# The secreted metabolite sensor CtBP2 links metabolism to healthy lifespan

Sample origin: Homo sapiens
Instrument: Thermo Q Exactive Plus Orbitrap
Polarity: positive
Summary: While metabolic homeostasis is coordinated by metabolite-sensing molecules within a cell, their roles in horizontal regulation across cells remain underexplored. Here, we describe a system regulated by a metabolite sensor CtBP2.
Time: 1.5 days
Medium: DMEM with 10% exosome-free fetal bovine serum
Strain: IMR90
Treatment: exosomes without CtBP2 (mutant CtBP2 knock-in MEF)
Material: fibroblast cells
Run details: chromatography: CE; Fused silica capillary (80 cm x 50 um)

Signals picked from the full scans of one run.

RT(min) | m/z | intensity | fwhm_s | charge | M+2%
6.53 | 622.028 | 1.3e6 | 6 | 1 | 2
6.53 | 151.071 | 9.8e5 | 3 | 1 | 1
6.55 | 76.039 | 1.9e7 | 3 | 1 | -
6.57 | 76.039 | 1.5e7 | 2 | 1 | -
6.58 | 162.112 | 3.4e5 | 2 | - | -
6.62 | 163.116 | 2.1e5 | 3 | - | -
6.64 | 162.112 | 3.1e6 | 4 | 1 | 1
6.67 | 646.770 | 1.5e5 | 4 | - | -
6.67 | 646.627 | 1.5e5 | 4 | - | -
6.73 | 770.732 | 1.9e5 | 4 | 1 | -
6.73 | 770.565 | 1.5e5 | 4 | 3 | -
6.77 | 145.576 | 1.8e5 | 3 | - | -
6.79 | 325.160 | 4.1e6 | 3 | 1 | 1
6.79 | 163.084 | 1.8e6 | 2 | 2 | -
6.79 | 163.107 | 2.5e5 | 3 | 1 | -
6.80 | 144.138 | 1.6e5 | 3 | 1 | -
6.82 | 272.621 | 1.9e5 | 2 | 2 | -
6.84 | 272.621 | 5.1e5 | 2 | 2 | -
6.86 | 129.066 | 1.2e6 | 2 | 1 | 1
6.86 | 193.068 | 5.6e5 | 3 | 2 | -
6.86 | 168.065 | 2.4e5 | 3 | 1 | 7
6.86 | 385.128 | 1.7e5 | 3 | 1 | 4
6.89 | 132.076 | 1.8e5 | 2 | - | -
6.91 | 132.077 | 1.6e7 | 4 | 1 | 1
6.92 | 132.076 | 2.8e7 | 2 | 1 | -
6.93 | 133.080 | 1.2e6 | 2 | 1 | -
6.93 | 263.146 | 9.0e5 | 3 | 1 | -
6.94 | 132.077 | 2.0e7 | 2 | 1 | 1
6.94 | 65.060 | 3.5e5 | 3 | 1 | -
6.94 | 133.073 | 2.9e5 | 3 | 1 | -
6.94 | 827.921 | 1.9e5 | 4 | 3 | -
6.95 | 828.088 | 2.8e5 | 4 | 1 | -
6.95 | 709.933 | 2.4e5 | 3 | - | -
6.95 | 828.422 | 1.9e5 | 4 | - | -
6.95 | 710.077 | 1.9e5 | 3 | - | -
6.96 | 147.076 | 3.5e5 | 3 | 1 | -
6.96 | 830.753 | 1.5e5 | 5 | 3 | -
6.96 | 279.628 | 3.1e5 | 3 | 2 | -
7.01 | 557.817 | 2.6e5 | 4 | 1 | -
7.01 | 557.566 | 2.1e5 | 4 | 2 | -
7.06 | 204.123 | 4.6e6 | 2 | 1 | -
7.06 | 91.058 | 5.8e5 | 2 | - | -
7.06 | 173.092 | 2.2e5 | 2 | 1 | -
7.06 | 179.102 | 1.6e5 | 3 | - | -
7.08 | 179.103 | 6.7e5 | 3 | 1 | -
7.08 | 65.060 | 3.0e5 | 3 | 1 | -
7.09 | 90.055 | 3.1e7 | 3 | 1 | 1
7.09 | 91.058 | 9.3e5 | 2 | 1 | -
7.09 | 622.029 | 1.3e6 | 9 | 1 | 2
7.10 | 65.060 | 3.6e5 | 3 | 1 | -
7.15 | 163.071 | 1.7e5 | 2 | 1 | 1
7.20 | 202.179 | 4.1e5 | 3 | - | -
7.22 | 308.631 | 3.0e5 | 3 | 2 | -
7.24 | 202.180 | 2.3e7 | 3 | 1 | 1
7.24 | 65.060 | 3.3e5 | 2 | 1 | -
7.24 | 150.969 | 2.4e5 | 3 | 1 | 5
7.27 | 218.138 | 8.4e5 | 2 | 1 | 1
7.28 | 90.055 | 2.0e5 | 3 | - | -
7.41 | 337.142 | 2.7e5 | 3 | 2 | -
7.41 | 291.129 | 1.1e6 | 3 | 1 | 1
7.42 | 330.134 | 1.5e5 | 3 | 2 | -
7.45 | 175.108 | 2.4e5 | 2 | 1 | -
7.47 | 177.087 | 1.5e5 | 7 | 1 | -
7.48 | 232.154 | 4.2e5 | 3 | 1 | 1
7.49 | 90.055 | 1.6e5 | 3 | 1 | -
7.54 | 104.071 | 2.0e5 | 2 | 1 | -
7.56 | 246.170 | 2.8e5 | 2 | 1 | 1
7.56 | 138.581 | 1.6e5 | 2 | - | -
7.57 | 276.155 | 7.8e5 | 3 | 1 | 1
7.57 | 104.071 | 5.1e5 | 3 | 1 | -
7.58 | 244.110 | 4.8e6 | 2 | 2 | -
7.58 | 246.170 | 5.6e5 | 2 | 1 | 1
7.59 | 145.049 | 2.1e5 | 3 | 1 | -
7.60 | 487.213 | 1.0e6 | 3 | 1 | 3
7.60 | 325.160 | 6.0e5 | 3 | 1 | 1
7.60 | 132.077 | 1.5e5 | 8 | - | -
7.63 | 189.123 | 2.3e5 | 2 | 1 | 1
7.67 | 246.206 | 2.0e5 | 2 | - | -
7.73 | 191.066 | 6.1e5 | 2 | - | -
7.73 | 268.104 | 3.8e5 | 2 | 1 | 1
7.74 | 268.104 | 7.5e5 | 2 | 1 | 1
7.75 | 191.066 | 2.1e6 | 2 | 1 | 1
7.75 | 246.206 | 1.1e6 | 5 | 1 | 1
7.75 | 248.222 | 4.2e5 | 2 | 1 | 2
7.77 | 205.082 | 1.7e6 | 2 | 1 | 1
7.77 | 248.222 | 8.0e5 | 2 | 1 | 1
7.78 | 132.077 | 2.6e5 | 18 | - | -
7.79 | 119.089 | 2.4e5 | 2 | - | -
7.79 | 72.081 | 1.8e5 | 2 | - | -
7.80 | 223.074 | 8.1e6 | 3 | 1 | 4
7.80 | 203.139 | 3.0e5 | 4 | 1 | -
7.82 | 118.086 | 5.5e7 | 2 | 1 | -
7.83 | 235.165 | 2.1e6 | 3 | 1 | -
7.83 | 119.083 | 2.2e5 | 3 | 1 | -
7.83 | 191.066 | 1.6e5 | 2 | - | -
7.84 | 118.086 | 4.5e7 | 2 | 1 | -
7.84 | 72.081 | 2.7e6 | 2 | 1 | -
7.85 | 106.050 | 9.3e5 | 2 | - | -
7.85 | 65.060 | 3.0e5 | 3 | 1 | -
7.86 | 191.066 | 4.8e5 | 3 | 1 | -
7.86 | 107.053 | 3.8e5 | 2 | 1 | 2
7.86 | 88.039 | 2.6e5 | 2 | - | -
7.87 | 106.050 | 1.8e7 | 2 | 1 | 1
7.88 | 106.050 | 2.4e7 | 3 | 1 | 1
7.88 | 107.053 | 8.6e5 | 3 | 1 | 1
7.88 | 298.096 | 4.3e5 | 3 | 1 | 4
7.89 | 106.050 | 2.5e7 | 4 | 1 | 1
7.89 | 211.092 | 6.1e5 | 3 | 1 | -
7.90 | 107.053 | 6.7e5 | 2 | 1 | 1
7.92 | 276.216 | 8.2e5 | 2 | 1 | 1
7.92 | 120.065 | 1.8e5 | 2 | 1 | -
7.93 | 276.216 | 1.5e6 | 2 | 1 | 1
7.93 | 86.096 | 1.8e5 | 2 | - | -
7.97 | 132.102 | 6.9e7 | 4 | 1 | -
7.97 | 246.242 | 2.7e5 | 3 | 1 | -
7.98 | 132.102 | 7.2e7 | 3 | 1 | -
7.98 | 86.096 | 7.6e6 | 2 | 1 | -
7.98 | 133.105 | 4.7e6 | 3 | 1 | -
7.98 | 263.196 | 2.8e6 | 3 | 1 | -
7.98 | 219.134 | 8.3e5 | 3 | 1 | 1
7.98 | 87.100 | 4.2e5 | 3 | 1 | -
7.99 | 65.060 | 4.5e5 | 4 | 1 | -
8.00 | 86.096 | 3.5e6 | 2 | - | -
8.01 | 276.216 | 4.2e6 | 3 | 1 | 1
8.01 | 118.086 | 3.2e5 | 4 | - | -
8.01 | 150.969 | 2.3e5 | 4 | - | -
8.04 | 258.170 | 2.7e5 | 3 | 1 | -
8.05 | 130.086 | 2.7e5 | 3 | 1 | 42
8.05 | 86.096 | 4.6e6 | 2 | 1 | -
8.06 | 132.102 | 7.8e7 | 2 | 1 | -
8.06 | 133.105 | 4.9e6 | 2 | 1 | -
8.07 | 86.096 | 6.1e6 | 3 | 1 | -
8.07 | 133.105 | 5.3e6 | 4 | 1 | -
8.07 | 263.196 | 2.9e6 | 3 | 1 | 1
8.07 | 87.100 | 3.3e5 | 3 | - | -
8.07 | 65.060 | 2.6e5 | 2 | - | -
8.07 | 245.113 | 2.2e5 | 4 | 1 | -
8.09 | 316.211 | 5.4e5 | 4 | 1 | 1
8.09 | 132.105 | 3.0e5 | 2 | - | -
8.10 | 132.077 | 1.1e6 | 3 | - | -
8.12 | 235.092 | 1.1e6 | 3 | 1 | 1
8.14 | 302.196 | 1.0e6 | 2 | 1 | 1
8.14 | 231.170 | 2.4e5 | 3 | 1 | -
8.14 | 233.149 | 2.1e5 | 6 | 1 | 1
8.14 | 118.086 | 1.7e5 | 6 | - | -
8.15 | 120.065 | 2.4e5 | 2 | 1 | -
8.16 | 302.196 | 1.6e6 | 2 | 1 | 1
8.18 | 132.077 | 1.4e6 | 3 | - | -
8.18 | 120.065 | 2.5e5 | 2 | 1 | -
8.19 | 246.145 | 1.5e5 | 3 | 1 | 3
8.24 | 102.055 | 1.8e5 | 2 | - | -
8.24 | 231.097 | 1.6e5 | 5 | 1 | -
8.24 | 121.068 | 1.6e5 | 2 | - | -
8.24 | 233.113 | 1.6e5 | 2 | 1 | -
8.25 | 74.060 | 1.0e6 | 2 | 1 | -
8.25 | 274.274 | 9.2e5 | 3 | 1 | 1
8.25 | 146.117 | 1.7e5 | 2 | 1 | -
8.25 | 245.186 | 1.5e5 | 3 | 1 | -
8.26 | 120.065 | 7.1e7 | 3 | 1 | 1
8.26 | 102.055 | 4.4e6 | 2 | 1 | 1
8.27 | 120.065 | 8.0e7 | 2 | 1 | 1
8.27 | 121.069 | 3.7e6 | 3 | 1 | 1
8.27 | 239.123 | 3.4e6 | 3 | 1 | 1
8.27 | 74.060 | 1.9e6 | 4 | 1 | -
8.27 | 65.060 | 3.2e5 | 2 | - | -
8.28 | 133.060 | 1.3e7 | 2 | 1 | 1
8.28 | 102.055 | 4.6e6 | 3 | 1 | -
8.28 | 252.119 | 1.0e6 | 3 | 1 | 1
8.29 | 120.065 | 6.3e7 | 3 | 1 | -
8.29 | 133.061 | 1.4e7 | 4 | 1 | 1
8.29 | 265.114 | 1.1e6 | 3 | 1 | 1
8.29 | 134.064 | 5.4e5 | 4 | 1 | -
8.29 | 87.055 | 2.2e5 | 4 | 1 | -
8.30 | 120.065 | 5.1e7 | 3 | - | -
8.30 | 133.061 | 1.2e7 | 4 | 1 | -
8.31 | 65.060 | 3.6e5 | 3 | - | -
8.37 | 132.077 | 7.2e5 | 5 | - | -
8.38 | 132.077 | 7.1e5 | 2 | - | -
8.38 | 261.144 | 1.6e5 | 5 | 1 | -
8.41 | 276.119 | 1.5e5 | 3 | 1 | -
8.42 | 148.080 | 8.6e5 | 2 | - | -
8.43 | 150.058 | 2.0e7 | 3 | 1 | 4
8.43 | 151.061 | 1.1e6 | 2 | 1 | 3
8.43 | 133.032 | 8.7e5 | 3 | 1 | 4
8.43 | 116.070 | 8.3e5 | 2 | - | -
8.43 | 104.053 | 2.9e5 | 3 | - | -
8.43 | 151.057 | 1.6e5 | 3 | - | -
8.43 | 147.076 | 8.5e7 | 2 | 1 | 1
8.44 | 148.079 | 7.0e6 | 3 | 1 | 1
8.44 | 277.139 | 2.2e5 | 4 | 1 | -
8.45 | 293.145 | 1.8e7 | 3 | 1 | 1
8.45 | 130.050 | 1.4e7 | 3 | 1 | 1
8.45 | 585.283 | 1.3e6 | 3 | 2 | -
8.45 | 65.060 | 5.0e5 | 7 | - | -
8.45 | 101.071 | 3.1e5 | 4 | - | -
8.45 | 512.249 | 3.0e5 | 3 | 2 | -
8.45 | 294.142 | 2.3e5 | 3 | - | -
8.45 | 439.214 | 1.7e5 | 3 | 1 | -
8.46 | 116.070 | 3.0e7 | 2 | - | -
8.46 | 130.050 | 1.2e7 | 2 | 1 | 1
8.46 | 84.044 | 2.4e6 | 3 | 1 | -
8.46 | 147.073 | 1.1e6 | 4 | 1 | 16
8.46 | 147.072 | 3.9e5 | 4 | 1 | 16
8.46 | 737.091 | 2.8e5 | 3 | 1 | -
8.47 | 70.065 | 4.0e5 | 2 | 1 | -
8.48 | 116.070 | 7.7e7 | 4 | 1 | -
8.49 | 262.139 | 6.8e5 | 4 | 1 | -
8.50 | 116.070 | 8.0e7 | 2 | 1 | -
8.50 | 117.074 | 4.1e6 | 2 | 1 | -
8.50 | 231.134 | 3.7e6 | 4 | 1 | 1
8.50 | 166.053 | 2.2e5 | 7 | - | -
8.51 | 130.050 | 6.1e5 | 3 | - | -
8.53 | 118.086 | 1.9e5 | 7 | - | -
8.54 | 215.059 | 6.4e5 | 2 | - | -
8.56 | 359.155 | 6.0e5 | 3 | 1 | -
8.56 | 215.059 | 2.9e6 | 3 | 1 | 4
8.56 | 102.055 | 4.7e5 | 2 | - | -
8.57 | 162.076 | 2.0e6 | 3 | 1 | -
8.57 | 376.232 | 8.5e5 | 2 | 1 | -
8.57 | 249.071 | 6.8e5 | 2 | 1 | -
8.57 | 188.070 | 5.1e5 | 2 | 1 | -
8.57 | 506.208 | 1.7e5 | 2 | - | -
8.58 | 205.097 | 7.6e6 | 4 | 1 | 1
8.58 | 130.050 | 5.5e6 | 2 | 1 | -
8.58 | 362.112 | 7.2e5 | 3 | 1 | 4
8.58 | 396.124 | 5.3e5 | 2 | 1 | -
8.58 | 309.128 | 1.7e5 | 3 | - | -
8.59 | 102.055 | 1.7e6 | 3 | 1 | -
8.59 | 352.149 | 1.4e6 | 4 | 1 | 1
8.59 | 149.057 | 5.3e5 | 5 | 1 | -
8.59 | 65.060 | 4.4e5 | 4 | - | -
8.59 | 144.078 | 2.0e5 | 3 | - | -
8.60 | 148.060 | 1.6e8 | 4 | 1 | 1
8.60 | 295.113 | 1.6e7 | 4 | 1 | 1
8.60 | 130.050 | 6.2e6 | 4 | 1 | -
8.60 | 84.044 | 4.7e6 | 5 | 1 | -
8.60 | 662.746 | 2.1e5 | 3 | 2 | -
8.60 | 152.210 | 2.0e5 | 3 | - | -
8.61 | 736.272 | 2.8e5 | 3 | 2 | -
8.61 | 144.077 | 1.7e5 | 3 | - | -
8.62 | 769.080 | 2.2e5 | 6 | 1 | -
8.62 | 166.086 | 2.8e6 | 2 | - | -
8.63 | 209.059 | 1.7e5 | 4 | - | -
8.63 | 152.210 | 1.5e5 | 6 | - | -
8.65 | 167.089 | 2.3e6 | 2 | - | -
8.65 | 120.081 | 1.0e6 | 2 | - | -
8.65 | 263.123 | 2.8e5 | 4 | 1 | -
8.67 | 132.077 | 7.2e5 | 4 | - | -
8.67 | 313.139 | 3.9e5 | 4 | 1 | -
8.68 | 166.086 | 4.2e7 | 3 | 1 | -
8.68 | 120.081 | 3.0e6 | 2 | 1 | -
8.68 | 116.070 | 7.3e5 | 3 | - | -
8.69 | 176.103 | 2.7e5 | 6 | 1 | -
8.69 | 65.060 | 4.4e5 | 5 | - | -
8.70 | 331.164 | 1.0e6 | 3 | 1 | 2
8.70 | 166.082 | 3.8e5 | 5 | 1 | 5
8.70 | 121.084 | 2.7e5 | 3 | 1 | -
8.70 | 103.054 | 2.2e5 | 3 | 1 | -
8.71 | 132.077 | 7.3e5 | 2 | - | -
8.71 | 166.090 | 2.0e5 | 3 | - | -
8.72 | 167.089 | 3.2e6 | 2 | - | -
8.72 | 166.090 | 1.6e5 | 4 | - | -
8.77 | 166.053 | 3.3e5 | 12 | - | -
8.80 | 132.077 | 9.0e5 | 4 | 1 | -
8.80 | 150.969 | 2.0e5 | 7 | 1 | -
8.83 | 132.077 | 7.2e5 | 2 | - | -
8.84 | 119.089 | 1.9e5 | 2 | 1 | -
8.88 | 235.165 | 7.8e5 | 4 | 1 | -
8.88 | 119.089 | 4.2e5 | 4 | 1 | -
8.88 | 182.081 | 8.4e6 | 2 | - | -
8.88 | 118.086 | 7.9e6 | 3 | 1 | -
8.89 | 165.054 | 5.5e5 | 2 | 1 | 1
8.90 | 183.084 | 2.5e6 | 2 | 1 | 1
8.91 | 182.081 | 3.9e7 | 2 | 1 | 1
8.92 | 183.084 | 3.6e6 | 4 | 1 | 1
8.92 | 363.154 | 1.8e6 | 4 | 1 | 2
8.92 | 165.054 | 1.4e6 | 4 | 1 | 1
8.92 | 136.075 | 1.1e6 | 4 | 1 | -
8.92 | 123.044 | 3.4e5 | 3 | 1 | -
8.94 | 132.077 | 5.4e5 | 7 | - | -
8.94 | 147.076 | 2.8e5 | 6 | - | -
8.94 | 65.060 | 3.6e5 | 5 | - | -
8.96 | 166.053 | 3.6e5 | 4 | - | -
8.96 | 65.060 | 3.0e5 | 2 | - | -
9.01 | 132.077 | 5.3e5 | 3 | - | -
9.11 | 469.202 | 1.6e5 | 4 | 1 | 4
9.12 | 166.053 | 3.7e5 | 12 | - | -
9.14 | 148.060 | 4.0e5 | 12 | - | -
9.14 | 118.086 | 1.6e5 | 12 | - | -
9.15 | 88.039 | 7.0e5 | 3 | - | -
9.16 | 135.048 | 1.0e6 | 2 | 1 | 1
9.16 | 132.077 | 6.7e5 | 7 | - | -
9.16 | 116.034 | 4.7e5 | 4 | 1 | -
9.17 | 134.044 | 2.2e7 | 3 | 1 | 1
9.17 | 88.039 | 6.3e5 | 5 | 1 | -
9.18 | 134.044 | 2.4e7 | 4 | 1 | 1
9.18 | 267.082 | 1.2e6 | 3 | 1 | 1
9.18 | 74.024 | 1.9e5 | 3 | 1 | -
9.19 | 65.060 | 2.3e5 | 3 | 1 | -
9.25 | 132.077 | 5.9e5 | 6 | - | -
9.26 | 148.060 | 1.6e5 | 15 | - | -
9.28 | 166.053 | 4.3e5 | 3 | - | -
9.32 | 166.053 | 5.9e5 | 4 | 1 | 4
9.32 | 132.077 | 5.1e5 | 3 | - | -
9.46 | 182.048 | 1.9e5 | 2 | - | -
9.48 | 191.066 | 2.9e5 | 4 | 1 | -
9.49 | 132.065 | 1.8e6 | 4 | 1 | 1
9.52 | 132.077 | 5.5e5 | 3 | - | -
9.52 | 205.082 | 1.6e5 | 4 | 1 | -
9.60 | 65.060 | 4.5e5 | 6 | - | -
9.61 | 307.083 | 3.4e7 | 5 | 2 | -
9.61 | 308.081 | 2.7e6 | 5 | 2 | -
9.61 | 613.159 | 2.6e6 | 4 | 1 | 7
9.63 | 308.090 | 1.8e6 | 5 | 1 | 5
9.64 | 276.119 | 4.5e5 | 8 | 1 | 4
9.65 | 132.077 | 6.8e5 | 9 | - | -
9.66 | 178.071 | 1.6e5 | 2 | - | -
9.67 | 243.074 | 2.9e5 | 6 | 1 | 2
9.70 | 178.071 | 2.3e5 | 3 | 1 | 1
9.73 | 132.077 | 7.0e5 | 5 | - | -
9.74 | 132.077 | 7.0e5 | 6 | - | -
9.74 | 164.055 | 1.6e5 | 4 | 1 | -
9.80 | 132.077 | 6.8e5 | 5 | - | -
9.86 | 132.077 | 7.1e5 | 7 | - | -
9.88 | 132.077 | 6.8e5 | 2 | - | -
10.01 | 132.077 | 7.3e5 | 8 | - | -
10.03 | 247.129 | 1.8e5 | 5 | 1 | 1
10.05 | 132.077 | 7.1e5 | 6 | - | -
10.08 | 367.149 | 4.6e5 | 4 | 1 | 1
10.08 | 266.123 | 3.7e5 | 2 | - | -
10.10 | 266.123 | 5.3e5 | 3 | 1 | 1
10.16 | 132.077 | 6.8e5 | 3 | - | -
10.18 | 261.144 | 1.7e5 | 5 | 1 | -
10.22 | 132.077 | 6.7e5 | 4 | - | -
10.30 | 336.140 | 4.5e5 | 5 | 1 | 1
10.37 | 308.090 | 3.7e5 | 2 | 1 | -
10.38 | 659.984 | 1.8e5 | 2 | 1 | 8
10.42 | 132.077 | 7.9e5 | 13 | - | -
10.44 | 290.134 | 1.9e5 | 5 | 1 | -
10.45 | 309.088 | 3.3e5 | 5 | - | -
10.46 | 308.090 | 5.4e7 | 5 | 1 | 4
10.46 | 615.174 | 1.9e6 | 4 | 1 | 8
10.46 | 65.060 | 5.9e5 | 7 | 1 | -
10.47 | 309.089 | 3.0e5 | 5 | - | -
10.49 | 276.118 | 5.1e5 | 9 | - | -
10.50 | 132.077 | 7.6e5 | 4 | - | -
10.56 | 306.129 | 6.7e5 | 5 | 1 | -
10.56 | 322.106 | 1.8e5 | 5 | 1 | 4
10.62 | 268.102 | 2.9e5 | 5 | 1 | 2
10.67 | 338.101 | 6.8e5 | 5 | 1 | 4
10.67 | 389.131 | 3.0e5 | 5 | 1 | 2
10.72 | 132.077 | 6.6e5 | 6 | - | -
10.75 | 268.102 | 1.6e5 | 5 | 1 | 2
10.77 | 132.077 | 6.5e5 | 3 | - | -
10.79 | 132.077 | 6.5e5 | 8 | - | -
10.80 | 309.129 | 1.5e5 | 5 | 1 | 1
10.80 | 282.118 | 2.4e5 | 5 | 1 | 1
10.87 | 132.077 | 5.7e5 | 7 | - | -
11.04 | 132.077 | 5.5e5 | 2 | - | -
11.05 | 134.027 | 1.6e6 | 3 | - | -
11.07 | 132.077 | 5.8e5 | 3 | - | -
11.08 | 134.027 | 2.4e6 | 6 | 1 | 5
11.10 | 134.027 | 2.2e6 | 4 | 1 | -
11.11 | 132.077 | 5.9e5 | 6 | - | -
11.12 | 482.198 | 1.2e6 | 5 | 1 | 3
11.14 | 428.176 | 3.9e5 | 5 | 1 | 2
11.27 | 414.160 | 2.3e5 | 5 | 1 | 2
11.39 | 132.077 | 5.0e5 | 5 | - | -
11.51 | 132.077 | 4.9e5 | 4 | - | -
11.56 | 132.077 | 6.1e5 | 10 | - | -
11.61 | 132.077 | 7.2e5 | 3 | - | -
11.63 | 424.102 | 3.7e5 | 6 | 1 | 4
11.65 | 132.077 | 8.5e5 | 6 | - | -
11.75 | 132.077 | 7.0e5 | 6 | - | -
11.82 | 659.984 | 2.2e5 | 2 | 1 | 7
11.86 | 132.077 | 4.5e5 | 8 | - | -
11.88 | 150.969 | 3.1e5 | 3 | 1 | 1
11.98 | 132.077 | 3.9e5 | 4 | - | -
12.05 | 132.077 | 4.1e5 | 5 | - | -
12.13 | 132.077 | 4.0e5 | 8 | - | -
12.29 | 132.077 | 4.7e5 | 8 | - | -
12.30 | 194.048 | 2.8e5 | 2 | - | -
12.38 | 195.051 | 2.2e5 | 6 | 1 | 5
12.39 | 194.048 | 3.3e6 | 5 | 1 | 5
12.39 | 132.077 | 5.0e5 | 6 | - | -
12.39 | 387.088 | 2.4e5 | 5 | 1 | 9
12.46 | 132.077 | 3.9e5 | 2 | - | -
12.49 | 132.077 | 4.0e5 | 3 | - | -
12.53 | 132.077 | 3.8e5 | 2 | - | -
12.55 | 150.969 | 3.2e5 | 3 | 1 | 1
12.59 | 132.077 | 3.8e5 | 3 | - | -
12.63 | 505.195 | 9.1e5 | 7 | 2 | -
12.64 | 132.077 | 3.9e5 | 3 | - | -
12.68 | 132.077 | 3.9e5 | 4 | - | -
12.83 | 132.077 | 3.8e5 | 6 | - | -
12.89 | 150.969 | 2.2e5 | 8 | - | -
12.90 | 132.077 | 3.7e5 | 2 | - | -
12.93 | 132.077 | 3.8e5 | 3 | - | -
12.95 | 132.077 | 3.9e5 | 3 | - | -
13.03 | 150.969 | 4.0e5 | 8 | 1 | -
